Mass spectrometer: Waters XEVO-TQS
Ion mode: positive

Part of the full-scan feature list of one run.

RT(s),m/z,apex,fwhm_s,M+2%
71,536.013,3.0e7,14,-
71,709.221,3.0e7,10,-
71,714.918,2.9e7,8,-
71,714.790,2.8e7,10,-
72,714.854,3.0e7,6,-
75,326.433,3.2e7,11,-
77,305.692,2.5e7,7,-
78,388.336,2.5e7,6,-
79,487.749,2.5e7,8,-
79,388.400,2.3e7,6,-
80,515.850,3.1e7,13,-
80,239.882,2.8e7,10,-
85,452.734,1.3e8,19,-
85,452.862,1.3e8,21,-
85,453.182,1.3e8,21,-
85,453.118,1.3e8,21,-
85,453.054,1.3e8,21,-
85,452.990,1.3e8,21,-
85,452.926,1.3e8,21,-
86,453.502,1.3e8,8,-
86,452.542,1.3e8,17,-
86,452.606,1.3e8,18,-
86,452.798,1.3e8,21,-
86,453.438,1.3e8,14,-
86,453.374,1.3e8,16,-
86,453.310,1.3e8,18,-
86,453.246,1.3e8,21,-
86,452.670,1.3e8,19,-
86,452.478,1.3e8,14,-
86,415.158,1.3e8,6,-
86,415.094,1.3e8,6,-
86,415.222,1.3e8,6,-
86,414.966,1.3e8,6,-
86,414.838,1.3e8,6,-
86,415.030,1.3e8,6,-
86,414.902,1.3e8,6,-
86,415.286,1.2e8,6,-
86,453.566,1.2e8,6,-
86,414.774,1.2e8,6,-
86,415.350,1.2e8,6,-
86,149.164,1.2e8,15,-
86,414.710,1.2e8,6,-
86,149.100,1.2e8,15,-
86,148.908,1.2e8,16,-
86,149.036,1.2e8,16,-
86,148.972,1.2e8,16,-
86,148.780,1.1e8,14,-
86,149.228,1.1e8,15,-
86,148.844,1.1e8,15,-
86,414.646,1.1e8,6,-
86,453.630,1.1e8,7,-
86,453.886,1.0e8,6,-
86,148.716,1.0e8,15,-
86,453.758,1.0e8,6,-
86,415.414,9.9e7,6,-
86,454.014,9.8e7,7,-
86,454.078,9.7e7,6,-
86,454.142,9.7e7,6,-
86,453.822,9.6e7,7,-
86,148.652,9.6e7,15,-
86,453.694,9.5e7,7,-
86,149.292,9.4e7,14,-
86,453.950,9.4e7,7,-
86,454.206,9.2e7,7,-
86,148.588,8.9e7,16,-
86,414.582,8.6e7,6,-
86,452.414,8.5e7,6,-
86,454.270,8.4e7,7,-
86,148.524,7.3e7,14,-
86,415.478,7.2e7,6,-
86,454.334,7.2e7,7,-
86,454.398,6.6e7,7,-
86,415.542,6.4e7,5,-
86,454.462,5.8e7,5,-
86,612.121,4.5e7,8,-
87,610.393,7.5e7,11,-
87,611.865,4.4e7,8,-
90,240.202,5.1e7,10,-
90,240.330,5.1e7,10,-
90,240.138,5.1e7,10,-
90,240.266,5.0e7,10,-
90,240.394,5.0e7,10,-
90,240.074,4.9e7,11,-
90,240.458,4.7e7,9,-
90,240.010,4.7e7,11,-
90,362.666,4.4e7,9,-
90,239.882,4.2e7,10,-
90,239.818,3.9e7,7,-
90,240.522,3.8e7,7,-
90,305.692,3.8e7,9,-
91,334.692,5.1e7,13,-
91,239.946,5.1e7,11,-
91,331.555,3.3e7,8,-
93,730.152,4.8e7,88,-
94,734.184,3.2e7,10,-
94,148.460,3.0e7,10,-
110,834.866,2.5e7,15,-
111,834.482,2.7e7,27,-
113,833.138,4.6e7,111,-
113,833.970,4.4e7,107,-
113,760.555,3.1e7,32,-
113,834.802,2.7e7,22,-
114,833.202,4.2e7,111,-
114,761.003,2.9e7,26,-
114,327.330,2.5e7,9,-
115,833.906,4.4e7,106,-
115,833.842,4.4e7,109,-
115,833.778,4.4e7,111,-
115,833.522,4.2e7,110,-
115,834.162,4.0e7,80,-
115,834.226,3.6e7,45,-
115,834.290,3.4e7,53,-
115,709.221,3.3e7,32,-
115,760.491,3.2e7,47,-
115,834.418,3.2e7,34,-
117,760.235,4.6e7,110,-
117,833.714,4.3e7,110,-
117,833.266,4.2e7,107,-
117,831.410,3.9e7,75,-
117,834.354,3.5e7,41,-
117,686.627,3.2e7,31,-
117,760.875,2.8e7,40,-
117,834.738,2.6e7,19,-
118,750.762,3.6e7,30,-
118,760.939,3.0e7,25,-
118,687.011,2.8e7,27,-
119,694.436,4.0e7,73,-
119,694.500,3.3e7,67,-
119,712.486,3.3e7,37,-
119,751.082,3.3e7,35,-
119,760.811,2.9e7,34,-
119,715.046,2.7e7,11,-
119,761.067,2.7e7,27,-
119,535.821,2.4e7,6,-
120,694.372,4.9e7,125,-
120,833.458,4.5e7,111,-
120,833.394,4.3e7,109,-
120,833.650,4.3e7,105,-
120,833.330,4.2e7,109,-
120,714.726,2.8e7,14,-
120,692.259,2.8e7,17,-
120,831.346,2.7e7,21,-
121,833.074,4.5e7,111,-
121,834.034,4.3e7,107,-
121,751.018,3.4e7,31,-
121,750.570,2.9e7,23,-
121,686.883,2.9e7,27,-
121,714.662,2.6e7,18,-
121,834.994,2.5e7,18,-
121,712.550,2.5e7,13,-
121,687.139,2.4e7,16,-
122,834.098,4.0e7,88,-
122,757.355,3.3e7,63,-
122,714.982,3.2e7,21,-
122,714.918,2.9e7,23,-
122,834.930,2.7e7,16,-
122,612.505,2.4e7,9,-
123,751.338,2.7e7,17,-
123,714.598,2.6e7,13,-
125,733.928,4.2e7,106,-
125,750.826,3.4e7,32,-
125,750.890,3.4e7,30,-
125,760.683,3.1e7,32,-
125,750.634,3.0e7,30,-
125,751.210,2.9e7,27,-
126,513.737,4.7e7,18,-
126,733.992,4.2e7,98,-
126,326.818,3.7e7,102,-
126,750.698,3.3e7,32,-
126,515.914,2.7e7,7,-
126,535.757,2.5e7,15,-
127,733.608,5.0e7,115,-
127,733.736,4.6e7,110,-
127,326.946,4.1e7,109,-
127,326.882,4.0e7,88,-
127,515.850,3.6e7,47,-
127,327.330,3.0e7,22,-
127,760.747,2.8e7,40,-
127,694.628,2.6e7,21,-
128,733.672,4.8e7,114,-
128,734.056,3.9e7,101,-
128,326.754,3.7e7,90,-
128,751.146,3.2e7,32,-
128,487.749,3.1e7,6,-
128,714.790,2.9e7,16,-
128,761.131,2.6e7,26,-
129,733.864,4.5e7,111,-
129,734.120,3.6e7,83,-
129,750.954,3.4e7,37,-
130,459.775,3.4e7,9,-
130,734.184,3.4e7,34,-
130,686.947,2.9e7,31,-
130,686.755,2.9e7,39,-
130,609.369,2.8e7,30,-
133,760.619,3.0e7,30,-
133,694.564,2.9e7,32,-
133,687.075,2.7e7,26,-
134,712.422,4.1e7,79,-
134,686.691,3.3e7,43,-
136,327.074,4.0e7,82,-
136,686.819,3.0e7,38,-
137,326.433,3.1e7,14,-
137,612.377,2.8e7,40,-
142,362.666,3.5e7,10,-
145,240.458,3.1e7,14,-
150,288.343,4.4e7,15,-
150,288.023,4.0e7,14,-
150,513.737,3.2e7,5,-
151,288.279,4.2e7,13,-
151,288.087,4.1e7,14,-
151,287.831,3.5e7,8,-
151,288.535,3.1e7,9,-
151,287.767,3.0e7,9,-
152,288.215,4.3e7,17,-
152,288.151,4.2e7,15,-
152,288.407,4.2e7,13,-
152,287.959,4.1e7,15,-
152,287.895,3.5e7,11,-
153,288.471,3.9e7,13,-
159,327.266,3.7e7,82,-
162,513.737,3.2e7,9,-
164,834.354,2.8e7,13,-
167,734.184,3.2e7,15,-
171,459.775,3.0e7,6,-
176,760.427,3.6e7,89,-
178,686.691,3.4e7,9,-
183,459.711,5.3e7,290,-
183,760.299,4.2e7,109,-
183,686.563,3.8e7,91,-
185,730.152,5.0e7,9,-
188,536.653,3.8e7,10,-
190,536.333,5.4e7,37,-
190,487.621,5.2e7,292,-
191,239.946,4.7e7,66,-
191,833.586,4.4e7,106,-
191,327.010,4.0e7,113,-
191,536.909,3.4e7,6,-
192,240.394,4.8e7,67,-
192,831.474,4.6e7,115,-
192,326.626,4.0e7,118,-
193,535.693,6.3e7,46,-
193,536.397,4.6e7,32,-
193,831.410,3.9e7,8,-
193,537.037,3.8e7,14,-
194,536.141,6.2e7,48,-
194,612.633,3.6e7,18,-
194,537.101,3.6e7,13,-
195,612.441,4.9e7,40,-
195,240.330,4.9e7,78,-
195,239.882,4.5e7,34,-
195,326.498,4.0e7,117,-
196,612.377,5.8e7,65,-
196,327.074,4.1e7,15,-
196,612.569,3.8e7,25,-
198,334.692,4.8e7,65,-
198,612.505,4.3e7,37,-
198,536.973,3.7e7,14,-
199,535.821,6.4e7,48,-
199,612.313,5.8e7,62,-
199,240.010,4.9e7,66,-
200,612.249,6.4e7,104,-
200,240.266,5.5e7,66,-
200,536.269,5.4e7,41,-
200,240.138,5.3e7,67,-
200,240.202,5.1e7,72,-
200,240.074,5.0e7,66,-
200,535.501,4.6e7,34,-
200,459.775,3.9e7,26,-
201,536.077,6.5e7,48,-
201,536.205,5.9e7,49,-
201,239.818,4.2e7,17,-
201,686.499,4.1e7,105,-
201,536.461,4.1e7,31,-
203,827.890,6.5e7,5,-
203,609.369,5.8e7,66,-
203,827.954,5.7e7,5,-
203,827.826,5.7e7,5,-
203,828.082,5.4e7,5,-
203,828.146,4.9e7,5,-
204,535.949,6.8e7,53,-
204,536.013,6.7e7,47,-
204,535.885,6.6e7,48,-
204,828.018,6.4e7,5,-
204,535.629,6.1e7,40,-
204,827.762,5.8e7,5,-
204,535.565,5.6e7,39,-
204,326.561,4.1e7,117,-
204,362.666,4.0e7,64,-
206,535.757,6.6e7,48,-
206,513.737,4.7e7,27,-
212,714.534,1.3e8,32,-
212,714.598,1.3e8,35,-
212,714.662,1.3e8,35,-
212,714.726,1.3e8,35,-
212,714.790,1.3e8,35,-
212,714.854,1.3e8,35,-
212,714.918,1.3e8,36,-
212,714.982,1.3e8,35,-
212,715.046,1.3e8,34,-
212,715.110,1.3e8,33,-
212,715.174,1.3e8,31,-
212,715.238,1.3e8,31,-
212,733.736,3.6e7,10,-
214,714.470,1.3e8,31,-
214,715.942,1.2e8,23,-
214,714.342,1.1e8,26,-
214,716.454,5.4e7,14,-
214,716.518,4.0e7,8,-
215,714.406,1.3e8,30,-
215,715.302,1.3e8,30,-
215,715.366,1.3e8,28,-
215,715.430,1.3e8,25,-
215,715.494,1.3e8,24,-
215,202.238,1.3e8,7,-
215,202.046,1.3e8,6,-
215,201.982,1.3e8,6,-
215,715.558,1.3e8,19,-
215,202.174,1.2e8,6,-
215,715.750,1.2e8,24,-
215,202.302,1.2e8,7,-
215,202.110,1.2e8,7,-
215,715.878,1.2e8,24,-
215,201.918,1.2e8,6,-
215,715.622,1.2e8,23,-
215,715.814,1.2e8,24,-
215,201.854,1.2e8,6,-
215,715.686,1.2e8,24,-
215,201.790,1.2e8,6,-
215,202.366,1.1e8,6,-
215,716.006,1.1e8,23,-
215,716.070,1.1e8,23,-
215,201.726,1.0e8,6,-
215,716.134,1.0e8,23,-
215,202.430,9.1e7,6,-
215,716.198,8.9e7,23,-
215,201.662,8.4e7,5,-
215,716.262,7.8e7,24,-
215,716.326,7.3e7,22,-
215,714.278,6.4e7,24,-
215,716.390,6.0e7,17,-
225,240.266,3.2e7,6,-
228,833.266,4.1e7,201,-
229,327.202,4.0e7,191,-
231,712.358,4.8e7,194,-
231,694.372,4.7e7,193,-
231,327.138,4.3e7,192,-
231,327.266,3.9e7,184,-
231,834.034,3.7e7,194,-
231,612.313,3.6e7,179,-
232,797.935,6.0e7,7,-
232,797.999,5.8e7,7,-
232,797.679,5.8e7,6,-
232,797.871,5.5e7,7,-
232,797.743,5.4e7,6,-
232,798.063,5.4e7,6,-
232,798.127,5.1e7,7,-
232,797.807,5.0e7,7,-
232,798.191,5.0e7,6,-
232,798.255,4.8e7,5,-
232,797.615,4.5e7,5,-
233,326.946,4.3e7,193,-
234,694.436,3.7e7,188,-
235,326.882,4.3e7,200,-
235,712.422,4.1e7,187,-
235,326.754,4.1e7,191,-
236,833.714,4.2e7,207,-
242,609.369,3.2e7,24,-
244,487.685,3.4e7,15,-
249,734.056,3.4e7,8,-
251,834.162,3.5e7,58,-
251,734.120,3.3e7,6,-
251,757.355,3.1e7,10,-
258,831.410,3.3e7,10,-
261,760.491,3.2e7,26,-
264,733.928,4.1e7,165,-
265,733.608,4.7e7,174,-
266,733.480,5.4e7,175,-
268,686.563,3.1e7,13,-
268,612.441,2.8e7,8,-
272,536.013,3.1e7,10,-
273,694.500,3.3e7,6,-
274,733.864,4.3e7,165,-
277,834.226,3.1e7,35,-
281,459.775,2.8e7,10,-
285,240.266,3.8e7,162,-
288,239.946,3.1e7,83,-
289,240.394,3.2e7,38,-
290,103.836,9.0e7,11,-
290,103.772,8.2e7,13,-
290,103.708,7.2e7,13,-
290,103.644,6.4e7,11,-
290,104.412,5.5e7,10,-
291,104.220,9.9e7,13,-
291,104.092,9.9e7,13,-
291,104.156,9.7e7,13,-
291,104.028,9.3e7,13,-
291,103.900,9.3e7,11,-
291,104.284,9.3e7,13,-
291,103.964,9.1e7,14,-
291,104.348,8.1e7,13,-
